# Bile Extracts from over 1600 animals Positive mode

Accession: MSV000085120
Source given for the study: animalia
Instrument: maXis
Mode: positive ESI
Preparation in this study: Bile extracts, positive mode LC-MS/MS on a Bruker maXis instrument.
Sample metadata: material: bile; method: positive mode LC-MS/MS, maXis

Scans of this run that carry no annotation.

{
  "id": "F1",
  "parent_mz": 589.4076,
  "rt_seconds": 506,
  "peak_list": {"589.406": 100, "249.108": 17, "305.133": 5, "250.115": 2, "279.235": 1, "179.109": 1, "521.387": 1, "306.143": 1, "313.272": 1, "123.113": 1, "342.294": 1, "587.434": 1, "135.117": 1, "341.305": 1, "133.107": 1, "522.372": 1, "261.224": 1, "343.332": 1}
}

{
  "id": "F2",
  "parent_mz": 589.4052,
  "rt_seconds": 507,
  "peak_list": {"589.404": 100, "249.109": 13, "587.390": 3, "109.100": 3, "250.118": 2, "127.113": 2, "277.173": 2, "305.148": 2, "131.081": 2, "239.235": 1, "341.298": 1, "173.116": 1, "279.197": 1, "587.333": 1, "159.085": 1, "243.203": 1, "135.080": 1, "233.226": 1}
}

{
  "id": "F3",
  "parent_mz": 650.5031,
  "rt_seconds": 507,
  "peak_list": {"650.502": 100, "647.480": 67, "648.486": 40, "337.230": 15, "393.258": 11, "313.271": 9, "338.237": 6, "335.222": 5, "391.242": 3, "337.169": 3, "336.220": 2, "646.459": 2}
}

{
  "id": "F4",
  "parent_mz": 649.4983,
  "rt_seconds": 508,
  "peak_list": {"649.498": 100, "647.480": 59, "646.470": 24, "337.235": 8, "313.272": 5, "335.217": 5, "393.261": 4, "647.361": 4, "645.468": 2}
}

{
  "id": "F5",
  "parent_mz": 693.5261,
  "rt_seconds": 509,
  "peak_list": {"691.513": 100, "693.524": 100, "690.495": 34, "507.350": 12, "691.388": 11, "351.201": 10, "409.247": 9, "690.409": 8, "353.217": 8, "623.481": 7, "689.489": 6, "184.079": 6, "379.242": 5, "379.218": 4, "508.374": 4, "565.401": 4, "313.266": 4, "407.215": 4}
}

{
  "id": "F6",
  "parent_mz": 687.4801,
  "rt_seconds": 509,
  "peak_list": {"687.479": 100, "685.460": 16, "351.207": 14, "375.209": 11, "377.229": 7, "431.245": 5, "547.329": 4, "313.268": 4, "407.240": 4, "669.473": 4, "376.216": 4, "684.434": 4, "548.350": 3, "351.154": 3, "519.351": 3, "407.268": 3, "684.471": 3, "341.305": 3}
}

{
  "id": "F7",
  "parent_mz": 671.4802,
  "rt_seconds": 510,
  "peak_list": {"671.485": 100, "669.466": 85, "357.203": 18, "407.276": 8, "319.227": 7, "461.324": 7, "669.335": 7, "359.213": 7, "544.372": 5, "543.374": 5, "293.204": 5, "375.253": 5, "413.225": 5, "341.305": 5, "313.257": 5, "668.506": 4, "495.398": 4, "335.217": 4}
}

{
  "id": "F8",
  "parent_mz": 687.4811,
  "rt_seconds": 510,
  "peak_list": {"687.475": 100, "351.214": 25, "685.457": 25, "375.209": 17, "373.198": 12, "377.229": 12, "685.395": 10, "547.362": 7, "352.220": 7, "421.245": 7, "407.241": 7, "313.265": 6, "549.372": 6, "349.199": 6, "431.221": 5, "207.095": 5, "377.192": 5, "341.295": 5}
}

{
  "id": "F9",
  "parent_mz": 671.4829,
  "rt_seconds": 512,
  "peak_list": {"671.486": 100, "669.472": 85, "341.303": 15, "357.200": 14, "543.372": 11, "375.258": 9, "535.402": 8, "229.141": 8, "669.359": 7, "293.208": 6, "313.270": 6, "391.255": 5, "668.518": 5, "669.315": 4, "319.218": 4, "342.304": 4, "359.210": 4, "165.124": 4}
}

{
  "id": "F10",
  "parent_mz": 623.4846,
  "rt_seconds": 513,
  "peak_list": {"623.485": 100, "621.470": 34, "540.005": 18, "313.276": 6, "311.220": 6, "558.026": 6, "620.450": 5, "477.988": 4, "393.979": 4, "415.976": 3, "455.986": 3, "413.983": 3, "475.999": 3, "331.954": 2, "291.193": 2, "314.270": 2, "193.118": 2, "507.371": 2}
}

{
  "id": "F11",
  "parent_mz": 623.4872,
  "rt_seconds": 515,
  "peak_list": {"623.487": 100, "621.468": 58, "540.010": 30, "313.269": 16, "477.992": 15, "291.194": 13, "558.008": 12, "475.997": 11, "393.969": 11, "311.217": 10, "455.986": 10, "295.228": 10, "413.979": 7, "277.216": 7, "603.462": 7, "415.980": 7, "620.452": 7, "193.116": 6}
}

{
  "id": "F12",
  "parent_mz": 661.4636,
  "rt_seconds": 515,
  "peak_list": {"661.465": 100, "659.452": 40, "349.199": 13, "347.181": 6, "351.212": 5, "658.435": 5, "659.305": 4, "405.225": 4, "643.443": 4, "645.460": 3, "507.368": 3, "313.275": 3, "659.630": 3, "350.199": 3, "331.183": 3, "575.384": 3, "353.229": 2, "407.277": 2}
}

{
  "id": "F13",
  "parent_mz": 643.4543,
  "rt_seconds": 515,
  "peak_list": {"643.455": 100, "335.220": 11, "331.189": 11, "313.275": 8, "333.201": 6, "387.214": 5, "391.245": 3, "334.213": 3, "389.223": 2, "537.378": 2, "332.192": 2, "307.187": 1, "641.444": 1, "277.213": 1, "314.282": 1, "336.224": 1, "309.208": 1, "533.396": 1}
}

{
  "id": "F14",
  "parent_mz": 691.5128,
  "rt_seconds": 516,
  "peak_list": {"689.497": 100, "691.507": 97, "688.485": 48, "351.213": 14, "353.225": 8, "623.478": 8, "377.239": 7, "687.485": 6, "407.243": 6, "377.221": 6, "184.074": 5, "421.217": 5, "341.302": 5, "409.266": 5, "522.340": 5, "349.190": 4, "549.384": 3, "595.426": 3}
}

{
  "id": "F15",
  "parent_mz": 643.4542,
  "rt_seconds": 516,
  "peak_list": {"643.456": 100, "335.215": 19, "537.375": 18, "391.246": 10, "313.273": 8, "333.202": 8, "331.188": 5, "535.388": 5, "641.434": 4, "387.213": 2, "519.340": 2, "519.372": 2, "314.276": 2, "277.220": 2, "538.381": 2, "365.230": 2, "313.202": 1, "225.105": 1}
}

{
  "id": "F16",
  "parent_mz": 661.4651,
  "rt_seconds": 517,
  "peak_list": {"661.467": 100, "659.458": 22, "349.196": 8, "575.377": 7, "313.274": 6, "407.243": 5, "508.373": 4, "519.369": 4, "405.223": 4, "659.359": 4, "507.359": 3, "347.189": 3, "658.641": 3, "643.448": 3, "658.401": 3, "211.058": 3, "331.182": 3, "658.471": 3}
}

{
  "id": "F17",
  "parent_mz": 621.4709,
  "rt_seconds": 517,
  "peak_list": {"621.468": 100, "540.006": 95, "313.272": 63, "477.995": 55, "619.442": 46, "558.018": 46, "455.992": 34, "291.197": 29, "475.996": 28, "365.230": 21, "393.977": 19, "314.276": 19, "309.205": 18, "603.460": 18, "413.981": 17, "541.013": 16, "277.210": 16, "331.963": 15}
}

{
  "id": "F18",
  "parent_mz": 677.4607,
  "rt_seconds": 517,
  "peak_list": {"675.506": 100, "677.468": 99, "561.379": 54, "674.500": 49, "593.397": 31, "675.413": 24, "249.110": 23, "562.385": 23, "507.366": 21, "549.382": 20, "523.362": 17, "367.190": 15, "594.406": 13, "421.233": 12, "281.117": 10, "407.277": 10, "633.458": 10, "517.385": 9}
}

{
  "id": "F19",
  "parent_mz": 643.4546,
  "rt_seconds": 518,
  "peak_list": {"643.452": 100, "335.218": 49, "641.441": 48, "537.370": 40, "391.241": 25, "519.365": 23, "313.273": 21, "331.187": 14, "535.398": 14, "387.216": 13, "517.384": 10, "333.200": 10, "332.190": 5, "311.262": 4, "641.304": 4, "389.222": 4, "533.382": 3, "283.257": 3}
}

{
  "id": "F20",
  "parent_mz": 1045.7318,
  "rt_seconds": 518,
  "peak_list": {"647.485": 100, "648.492": 47, "649.498": 29, "421.229": 21, "650.500": 12, "645.476": 5, "422.237": 4}
}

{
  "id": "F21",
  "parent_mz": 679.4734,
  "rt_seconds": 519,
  "peak_list": {"679.479": 100, "676.519": 57, "677.453": 40, "593.404": 38, "677.498": 36, "507.360": 31, "367.198": 21, "561.372": 17, "594.404": 15, "313.275": 12, "675.510": 10, "562.390": 10, "661.479": 9, "407.261": 9, "551.354": 9, "523.355": 8, "549.374": 8, "421.229": 8}
}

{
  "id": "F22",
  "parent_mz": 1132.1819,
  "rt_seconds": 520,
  "peak_list": {"1132.182": 100, "647.486": 14, "808.577": 12, "819.900": 10, "796.600": 9, "734.540": 9, "733.497": 9, "735.528": 7, "796.525": 6, "649.502": 6, "809.578": 5, "797.582": 5, "749.524": 4, "412.272": 4, "810.596": 4, "736.508": 4, "737.517": 4, "648.487": 4}
}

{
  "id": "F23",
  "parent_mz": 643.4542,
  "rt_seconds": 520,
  "peak_list": {"643.454": 100, "335.220": 67, "641.440": 36, "313.273": 30, "333.204": 20, "391.247": 18, "507.369": 18, "331.188": 17, "387.213": 9, "334.207": 8, "389.222": 7, "537.367": 7, "521.381": 6, "467.375": 6, "547.391": 5, "121.099": 4, "641.324": 4, "332.187": 4}
}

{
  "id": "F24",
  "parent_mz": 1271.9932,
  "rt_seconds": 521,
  "peak_list": {"647.485": 100, "648.487": 40, "649.497": 22, "650.503": 6, "645.468": 5}
}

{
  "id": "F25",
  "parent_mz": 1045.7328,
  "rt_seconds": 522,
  "peak_list": {"647.486": 100, "648.490": 41, "649.500": 32, "421.230": 30, "650.505": 8, "422.233": 5}
}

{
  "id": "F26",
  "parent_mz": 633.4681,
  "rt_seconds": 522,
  "peak_list": {"633.468": 100, "631.461": 37, "630.468": 32, "321.209": 11, "377.224": 10, "268.291": 8, "629.492": 6, "221.151": 5, "323.177": 5, "313.271": 5, "339.292": 5, "322.210": 4, "365.244": 4, "341.245": 4, "191.143": 4, "291.199": 4, "257.178": 4, "279.238": 3}
}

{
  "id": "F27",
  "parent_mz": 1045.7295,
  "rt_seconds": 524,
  "peak_list": {"647.484": 100, "648.488": 40, "421.232": 33, "649.492": 18, "422.238": 6, "650.496": 4}
}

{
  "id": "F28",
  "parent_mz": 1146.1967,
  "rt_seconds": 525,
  "peak_list": {"1146.196": 100, "808.585": 9, "833.923": 6, "808.526": 4, "184.071": 4, "647.466": 4, "809.581": 3, "889.956": 3, "810.593": 3, "796.559": 2, "648.463": 2, "663.493": 1, "749.492": 1, "810.541": 1, "647.422": 1, "505.354": 1, "645.458": 1, "834.899": 1}
}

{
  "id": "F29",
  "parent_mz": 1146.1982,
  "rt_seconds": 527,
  "peak_list": {"1146.189": 100, "808.588": 20, "808.536": 13, "809.599": 12, "833.936": 8, "876.578": 8, "749.550": 7, "184.078": 7, "809.560": 6, "663.844": 6, "749.496": 6, "673.495": 6, "889.938": 6, "808.485": 5, "430.902": 5, "798.542": 5, "613.513": 5, "797.596": 5}
}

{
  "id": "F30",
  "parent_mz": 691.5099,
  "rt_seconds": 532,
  "peak_list": {"691.506": 100, "689.499": 57, "351.208": 16, "313.277": 14, "627.458": 10, "421.234": 10, "688.460": 9, "689.402": 8, "226.961": 8, "536.377": 8, "352.216": 7, "591.423": 7, "421.180": 7, "632.489": 7, "631.483": 7, "355.279": 6, "507.353": 6, "349.173": 6}
}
